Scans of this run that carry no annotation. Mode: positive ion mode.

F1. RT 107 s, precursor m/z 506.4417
mz,intensity
83.084,1
100.114,20
239.148,5
285.083,1
319.195,3
365.309,2
385.302,1
402.227,12
405.182,5
407.341,2
446.285,6
447.281,2
461.193,2
471.228,3
471.345,2
489.275,5
506.444,100

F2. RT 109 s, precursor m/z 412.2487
mz,intensity
55.058,12
83.090,7
100.112,100

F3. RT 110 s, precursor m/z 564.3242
mz,intensity
100.112,13
119.084,3
133.065,4
216.177,2
220.125,9
223.145,6
235.147,47
237.163,10
299.117,4
313.136,9
331.145,31
340.254,3
465.215,17
547.269,3
547.300,2
564.322,100

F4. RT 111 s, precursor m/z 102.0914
mz,intensity
58.068,7
60.047,100
60.085,16
74.098,5
102.094,79

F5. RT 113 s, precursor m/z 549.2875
mz,intensity
59.064,8
104.106,2
119.085,4
120.091,1
184.074,4
263.135,1
264.135,1
398.195,1
435.166,3
437.185,7
489.248,2
490.240,5
532.273,14
549.291,100

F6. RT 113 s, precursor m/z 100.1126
mz,intensity
55.058,100
83.088,73
100.115,60

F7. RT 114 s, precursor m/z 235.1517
mz,intensity
57.073,6
205.098,36
218.107,8
220.126,100

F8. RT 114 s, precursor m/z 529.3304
mz,intensity
104.103,2
104.110,5
125.000,1
162.946,6
316.948,2
320.209,1
327.295,12
329.203,5
433.271,4
445.198,4
469.117,3
473.116,13
473.137,3
486.283,4
487.209,5
488.221,4
489.244,4
492.331,5
492.357,10
493.331,5
499.782,1
499.799,4
512.408,5
529.330,100

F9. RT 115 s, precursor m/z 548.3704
mz,intensity
86.097,2
104.109,8
119.086,15
133.064,4
184.074,15
243.101,2
263.132,4
397.199,4
447.196,5
488.306,2
489.242,22
492.271,2
503.249,4
530.368,11
531.278,45
548.368,100

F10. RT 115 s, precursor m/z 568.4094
mz,intensity
184.073,11
492.346,8
510.355,100
568.405,11

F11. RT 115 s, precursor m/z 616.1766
mz,intensity
89.061,1
133.083,1
416.256,3
417.260,2
498.165,1
517.255,1
557.164,15
598.463,1
616.176,100

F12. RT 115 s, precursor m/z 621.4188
mz,intensity
83.090,1
100.110,1
101.110,1
184.065,2
213.048,2
259.016,11
260.023,1
341.185,1
465.178,9
466.186,15
466.207,4
497.083,2
497.103,1
517.180,7
518.147,1
521.246,2
522.250,7
522.350,7
619.421,2
621.412,100

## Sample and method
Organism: Homo sapiens
This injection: clinical group: scleroderma with PAH; material: plasma; method: reversed-phase LC-MS, positive mode, QTOF; treatment: rest
Study: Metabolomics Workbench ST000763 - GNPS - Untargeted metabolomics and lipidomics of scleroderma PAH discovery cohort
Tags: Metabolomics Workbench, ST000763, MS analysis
